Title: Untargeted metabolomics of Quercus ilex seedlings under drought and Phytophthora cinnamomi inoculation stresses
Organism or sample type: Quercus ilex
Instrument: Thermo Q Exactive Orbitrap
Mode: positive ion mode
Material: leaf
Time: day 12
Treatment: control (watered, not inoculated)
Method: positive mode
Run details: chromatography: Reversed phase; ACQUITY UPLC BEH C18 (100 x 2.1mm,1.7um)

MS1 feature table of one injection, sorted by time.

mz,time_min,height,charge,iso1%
172.9781,6.13,1.6e6,-,-
539.2271,6.13,1.3e6,-,-
509.2157,6.13,1.3e6,-,-
609.2304,6.13,1.2e6,-,-
587.2298,6.13,1.0e6,-,-
401.2866,6.15,5.6e6,1,21
469.1849,6.15,3.7e6,-,-
137.1323,6.15,2.7e6,-,-
379.3048,6.15,1.9e6,-,-
537.2320,6.15,1.6e6,-,-
529.3888,6.15,1.0e6,-,-
581.2349,6.16,5.7e6,1,40
371.2058,6.16,5.1e6,-,-
255.0898,6.16,3.2e6,-,-
170.1536,6.16,3.1e6,-,-
590.2797,6.16,3.0e6,-,-
188.1641,6.16,2.8e6,-,-
371.1481,6.16,2.1e6,-,-
197.0806,6.16,2.0e6,-,-
167.1426,6.16,1.9e6,-,-
369.1515,6.16,1.5e6,-,-
169.1219,6.17,8.9e6,1,14
393.1870,6.17,7.7e6,1,21
413.2136,6.17,4.3e6,1,26
345.1690,6.17,2.6e6,-,-
511.1777,6.17,2.4e6,-,-
237.1480,6.17,1.8e6,-,-
575.2674,6.17,1.5e6,-,-
221.1169,6.17,1.5e6,-,-
609.2117,6.17,1.4e6,-,-
591.2830,6.18,9.1e6,1,33
606.2471,6.18,5.4e6,-,-
427.1931,6.18,5.3e6,-,-
435.2217,6.18,4.4e6,1,18
91.0537,6.18,3.9e6,-,-
333.2053,6.18,3.7e6,-,-
413.1907,6.18,3.6e6,-,-
241.0365,6.18,2.8e6,-,-
208.0542,6.18,2.4e6,-,-
302.0806,6.18,1.6e6,-,-
301.0953,6.18,1.5e6,-,-
515.1880,6.18,1.4e6,-,-
213.1481,6.18,1.3e6,-,-
106.0774,6.18,1.3e6,-,-
373.1826,6.18,1.3e6,-,-
391.2084,6.18,1.3e6,-,-
293.0856,6.18,1.1e6,-,-
561.3237,6.18,1.1e6,-,-
270.0543,6.18,1.1e6,-,-
429.2092,6.18,9.9e5,-,-
109.0646,6.20,7.7e6,-,-
119.0853,6.20,6.1e6,1,12
93.0696,6.20,5.6e6,-,-
535.1777,6.20,4.9e6,-,-
230.1747,6.20,4.7e6,-,-
199.1326,6.20,4.2e6,-,-
223.0727,6.20,3.9e6,-,-
391.1957,6.20,3.7e6,-,-
425.1458,6.20,3.5e6,-,-
221.1532,6.20,3.4e6,-,-
107.0489,6.20,3.3e6,-,-
351.2160,6.20,3.1e6,-,-
453.1789,6.20,2.8e6,-,-
79.0539,6.20,2.7e6,-,-
475.1779,6.20,2.5e6,-,-
261.1456,6.20,2.4e6,-,-
367.1606,6.20,2.4e6,-,-
495.1831,6.20,2.2e6,-,-
103.0540,6.20,2.2e6,-,-
122.0724,6.20,1.9e6,-,-
131.0853,6.20,1.8e6,-,-
777.3081,6.20,1.7e6,1,48
335.1330,6.20,1.6e6,-,-
111.0802,6.20,1.4e6,-,-
77.0383,6.20,1.4e6,-,-
97.0646,6.20,1.4e6,-,-
505.2245,6.21,8.5e6,1,26
657.2508,6.21,3.7e6,1,36
483.2426,6.21,3.7e6,-,-
525.1567,6.21,2.9e6,-,-
253.0915,6.21,2.5e6,-,-
531.2406,6.21,1.5e6,-,-
315.0710,6.21,1.2e6,-,-
334.1853,6.21,1.2e6,-,-
316.0599,6.21,1.1e6,-,-
465.2326,6.21,1.1e6,-,-
829.2884,6.21,1.0e6,-,-
293.0357,6.21,1.0e6,-,-
339.1409,6.22,8.2e6,1,19
191.1037,6.22,7.0e6,1,11
561.2509,6.22,5.4e6,1,31
545.2558,6.22,4.4e6,1,30
315.1584,6.22,4.0e6,-,-
447.1829,6.22,3.9e6,-,-
459.2199,6.22,3.9e6,1,29
485.1984,6.22,3.1e6,-,-
383.1531,6.22,2.6e6,-,-
489.2112,6.22,2.5e6,-,-
283.1535,6.22,2.5e6,-,-
293.1379,6.22,1.6e6,-,-
525.2315,6.22,1.6e6,-,-
347.1845,6.22,1.6e6,-,-
539.2685,6.22,1.5e6,-,-
275.1273,6.22,1.2e6,-,-
507.1828,6.22,1.1e6,-,-
227.1273,6.23,9.8e6,-,-
329.1588,6.23,9.7e6,1,20
135.0801,6.23,7.5e6,-,-
477.2111,6.23,7.1e6,1,28
579.2024,6.23,5.7e6,1,31
209.0804,6.23,5.6e6,-,-
325.1276,6.23,4.3e6,1,16
199.0962,6.23,4.1e6,-,-
291.0984,6.23,3.6e6,-,-
151.1114,6.23,3.4e6,-,-
260.1851,6.23,3.2e6,-,-
153.0907,6.23,2.3e6,-,-
459.2008,6.23,1.9e6,-,-
343.1381,6.23,1.8e6,-,-
563.3392,6.23,1.8e6,-,-
183.1376,6.23,1.6e6,-,-
574.2477,6.23,1.6e6,-,-
343.1743,6.23,1.5e6,-,-
284.0336,6.23,1.4e6,-,-
399.2710,6.25,4.8e6,1,22
211.0947,6.25,2.9e6,-,-
473.1986,6.25,2.0e6,1,22
503.2090,6.25,1.6e6,-,-
411.1981,6.25,1.6e6,-,-
295.1876,6.25,9.9e5,-,-
463.3246,6.26,8.0e6,1,24
165.0907,6.26,5.6e6,-,-
441.3427,6.26,4.5e6,1,23
247.1300,6.26,4.4e6,-,-
131.0489,6.26,3.9e6,-,-
377.1588,6.26,2.2e6,-,-
461.1981,6.26,2.0e6,-,-
558.2536,6.26,1.5e6,-,-
217.1431,6.26,1.4e6,-,-
523.2162,6.26,1.2e6,-,-
473.3389,6.27,9.4e6,2,54
395.2033,6.27,7.7e6,-,-
396.8008,6.27,7.1e6,2,53
211.1689,6.27,6.0e6,1,13
517.2247,6.27,5.0e6,1,27
227.1637,6.27,3.3e6,-,-
404.2271,6.27,3.2e6,-,-
171.1376,6.27,2.4e6,-,-
407.7917,6.27,2.4e6,-,-
249.1456,6.27,2.4e6,-,-
453.1723,6.27,2.2e6,-,-
241.1429,6.27,1.9e6,-,-
189.1270,6.27,1.8e6,-,-
378.2479,6.27,1.6e6,-,-
431.1903,6.27,1.5e6,-,-
155.1063,6.27,1.2e6,-,-
505.2045,6.27,1.2e6,-,-
475.2142,6.29,6.8e6,1,20
165.1271,6.29,6.7e6,-,-
350.2167,6.29,4.0e6,1,19
333.1903,6.29,3.8e6,1,18
356.2536,6.29,3.7e6,-,-
325.1619,6.29,2.5e6,-,-
495.2426,6.29,2.5e6,-,-
223.1325,6.29,2.3e6,-,-
449.1069,6.29,1.8e6,-,-
313.1638,6.29,1.7e6,-,-
205.1220,6.29,1.1e6,-,-
453.2320,6.30,3.5e6,-,-
769.2664,6.30,1.8e6,1,42
387.1430,6.30,1.1e6,-,-
269.0691,6.31,6.5e6,-,-
125.0594,6.31,4.7e6,-,-
185.1169,6.31,4.1e6,-,-
75.6103,6.31,2.2e6,-,-
91.4484,6.31,2.1e6,-,-
449.2374,6.31,1.7e6,-,-
131.0853,6.31,1.5e6,-,-
431.2269,6.31,1.4e6,-,-
287.1160,6.31,1.2e6,-,-
302.0805,6.31,1.0e6,-,-
362.2406,6.33,8.7e6,2,38
696.5370,6.33,8.1e6,1,38
75.4990,6.33,6.9e6,-,-
325.2268,6.33,6.5e6,1,26
77.9414,6.33,5.4e6,-,-
368.2185,6.33,4.7e6,2,50
366.7143,6.33,3.8e6,-,-
458.7693,6.33,3.1e6,2,68
698.4841,6.33,3.1e6,2,97
367.2165,6.33,2.9e6,-,-
382.7278,6.33,2.7e6,-,-
331.2528,6.33,2.6e6,-,-
199.1325,6.33,2.5e6,-,-
340.7824,6.33,2.5e6,-,-
717.4661,6.33,2.5e6,1,36
85.0635,6.33,2.4e6,-,-
724.5687,6.33,2.4e6,1,46
78.0528,6.33,1.9e6,-,-
78.0541,6.33,1.8e6,-,-
369.2156,6.33,1.6e6,2,55
763.4625,6.33,1.0e6,-,-
109.0646,6.34,6.0e6,-,-
401.1587,6.34,4.7e6,1,20
419.1695,6.34,2.8e6,1,25
81.0696,6.34,2.4e6,-,-
211.1298,6.34,2.3e6,-,-
271.1536,6.34,2.1e6,-,-
265.1066,6.34,2.0e6,-,-
79.0539,6.34,1.9e6,-,-
393.1949,6.34,1.9e6,-,-
441.1734,6.34,1.1e6,-,-
273.0624,6.34,1.0e6,-,-
289.1641,6.35,8.7e6,1,17
95.0853,6.35,8.0e6,-,-
105.0697,6.35,7.2e6,1,10
269.2258,6.35,4.7e6,-,-
560.2692,6.35,4.2e6,1,33
305.2471,6.35,3.7e6,1,26
216.1954,6.35,3.5e6,-,-
91.0539,6.35,3.2e6,-,-
253.1429,6.35,2.9e6,-,-
97.0646,6.35,2.7e6,-,-
239.1123,6.35,2.7e6,-,-
152.1430,6.35,2.7e6,-,-
227.0571,6.35,2.4e6,-,-
200.1641,6.35,2.0e6,-,-
306.1906,6.35,1.9e6,-,-
182.1536,6.35,1.7e6,-,-
209.0934,6.35,1.6e6,-,-
441.1508,6.35,1.6e6,-,-
108.0567,6.35,1.6e6,-,-
239.1637,6.35,1.3e6,-,-
516.2454,6.35,1.3e6,-,-
252.0439,6.35,1.1e6,-,-
235.1315,6.35,1.0e6,-,-
125.1322,6.35,1.0e6,-,-
491.1175,6.36,4.3e6,-,-
525.2319,6.36,1.8e6,-,-
315.1586,6.36,1.7e6,-,-
175.1477,6.36,1.4e6,-,-
371.1480,6.38,3.1e6,1,26
123.0801,6.38,3.1e6,-,-
669.2719,6.38,2.6e6,-,-
521.1985,6.38,2.4e6,1,26
459.2194,6.38,1.6e6,-,-
513.0994,6.38,1.2e6,-,-
202.1434,6.39,5.9e6,-,-
225.1481,6.39,5.2e6,1,12
247.1300,6.39,5.1e6,1,15
447.1828,6.39,3.3e6,-,-
731.5029,6.39,2.6e6,-,-
184.1328,6.39,1.9e6,-,-
242.1745,6.39,1.9e6,-,-
413.2139,6.39,1.6e6,-,-
339.2510,6.39,1.6e6,2,54
241.1430,6.39,1.5e6,-,-
230.1746,6.39,1.1e6,-,-
399.2709,6.40,9.7e6,1,26
211.1688,6.40,7.8e6,-,-
471.2191,6.40,5.7e6,1,24
323.2575,6.40,5.5e6,1,19
515.2454,6.40,4.4e6,-,-
463.1566,6.40,2.5e6,-,-
509.1623,6.40,2.3e6,-,-
595.2350,6.40,1.9e6,-,-
385.1825,6.40,1.9e6,-,-
377.2890,6.40,1.5e6,-,-
331.1534,6.40,1.1e6,-,-
517.2248,6.40,9.9e5,-,-
489.2297,6.42,7.9e6,1,22
251.1613,6.42,6.3e6,1,13
511.1414,6.42,2.8e6,-,-
145.0856,6.42,2.8e6,-,-
335.1330,6.42,2.6e6,-,-
467.2479,6.42,2.4e6,-,-
341.1377,6.42,2.0e6,-,-
209.1153,6.42,1.7e6,-,-
183.1377,6.42,1.6e6,-,-
506.1866,6.42,1.5e6,-,-
349.1487,6.42,1.3e6,-,-
191.0911,6.42,1.3e6,-,-
501.2303,6.42,1.1e6,-,-
528.2794,6.42,1.1e6,-,-
523.2145,6.42,1.1e6,-,-
267.1566,6.42,1.1e6,-,-
639.2399,6.43,3.5e6,1,36
211.1299,6.43,3.2e6,-,-
597.2124,6.43,2.1e6,-,-
531.2404,6.45,7.5e6,1,25
351.2249,6.45,3.8e6,-,-
563.2454,6.45,2.9e6,-,-
415.1723,6.45,2.7e6,-,-
509.2582,6.45,2.3e6,-,-
85.0646,6.45,1.7e6,-,-
225.1118,6.45,1.5e6,-,-
123.0438,6.45,1.4e6,-,-
533.1994,6.45,1.3e6,-,-
526.2848,6.45,1.1e6,-,-
518.8900,6.46,6.4e6,2,61
529.8810,6.46,5.9e6,2,63
329.2429,6.46,3.0e6,-,-
485.1987,6.46,1.3e6,-,-
519.2411,6.46,1.1e6,-,-
453.3426,6.47,5.3e6,2,51
464.3337,6.47,2.3e6,2,59
502.2273,6.47,2.1e6,-,-
422.2376,6.47,1.4e6,-,-
537.1933,6.49,9.2e6,1,26
227.1637,6.49,8.0e6,1,15
389.1588,6.49,7.5e6,1,22
491.1879,6.49,7.3e6,1,26
371.1670,6.49,7.3e6,1,19
361.1639,6.49,6.0e6,1,24
244.1903,6.49,5.6e6,-,-
411.1982,6.49,5.0e6,1,24
491.1175,6.49,4.8e6,1,26
272.2215,6.49,3.8e6,-,-
240.1566,6.49,3.4e6,-,-
187.1325,6.49,3.3e6,-,-
172.1328,6.49,2.9e6,-,-
486.2325,6.49,2.8e6,-,-
366.2116,6.49,2.4e6,-,-
433.2058,6.49,2.0e6,-,-
377.1588,6.49,2.0e6,-,-
513.0995,6.49,1.9e6,-,-
450.2324,6.49,1.7e6,-,-
186.1485,6.49,1.6e6,-,-
451.1953,6.49,1.4e6,-,-
153.0907,6.49,1.3e6,-,-
515.2091,6.49,1.1e6,-,-
455.1879,6.50,9.1e6,1,22
327.1585,6.50,5.6e6,-,-
345.1691,6.50,4.4e6,-,-
524.2482,6.50,3.9e6,1,25
331.1745,6.50,2.7e6,-,-
523.1778,6.50,2.2e6,-,-
545.2198,6.50,2.0e6,-,-
325.1276,6.50,2.0e6,-,-
503.2456,6.50,1.9e6,-,-
399.1408,6.50,1.9e6,-,-
349.1850,6.50,1.7e6,-,-
521.1625,6.50,1.4e6,-,-
499.2144,6.50,1.4e6,-,-
109.1010,6.51,8.8e6,-,-
155.1064,6.51,8.3e6,-,-
183.1013,6.51,7.8e6,1,11
567.2404,6.51,4.9e6,1,30
137.0959,6.51,3.9e6,-,-
197.1170,6.51,3.0e6,-,-
215.1275,6.51,2.2e6,-,-
218.1383,6.51,2.2e6,-,-
287.1249,6.51,2.0e6,-,-
385.1826,6.51,1.9e6,-,-
575.2092,6.51,1.6e6,-,-
459.1852,6.51,1.0e6,-,-
137.1323,6.53,9.5e6,1,13
399.2711,6.53,6.4e6,1,23
267.1199,6.53,5.3e6,-,-
227.1274,6.53,3.2e6,-,-
81.0697,6.53,1.6e6,-,-
192.1460,6.53,1.3e6,-,-
173.1322,6.53,1.3e6,-,-
513.1935,6.53,1.1e6,-,-
195.1353,6.54,8.6e6,-,-
487.2143,6.54,5.9e6,1,25
155.1427,6.54,3.1e6,-,-
541.2247,6.54,1.6e6,1,23
423.2345,6.54,1.6e6,-,-
563.3393,6.54,1.1e6,-,-
399.1985,6.54,1.1e6,-,-
519.2195,6.55,2.2e6,-,-
203.1792,6.55,2.0e6,-,-
613.2460,6.55,1.9e6,-,-
571.2352,6.55,1.9e6,-,-
377.2892,6.55,1.8e6,1,20
555.2769,6.55,1.2e6,-,-
239.2001,6.55,1.1e6,-,-
549.2534,6.55,1.1e6,-,-
221.1896,6.55,1.0e6,-,-
207.1377,6.57,6.4e6,-,-
401.2867,6.57,4.3e6,1,22
459.2194,6.57,2.2e6,-,-
469.2036,6.57,1.1e6,-,-
455.1894,6.58,7.3e6,1,24
335.1331,6.58,5.5e6,-,-
145.0856,6.58,4.8e6,-,-
467.2481,6.58,4.6e6,1,23
349.1487,6.58,3.9e6,-,-
576.4087,6.58,3.5e6,-,-
229.1195,6.58,3.0e6,-,-
256.0775,6.58,2.7e6,-,-
441.1728,6.58,2.2e6,-,-
349.1849,6.58,1.8e6,-,-
191.0911,6.58,1.8e6,-,-
473.2008,6.58,1.6e6,-,-
253.1010,6.58,1.5e6,-,-
554.4267,6.58,1.5e6,-,-
484.2748,6.58,1.3e6,-,-
547.2141,6.58,1.2e6,-,-
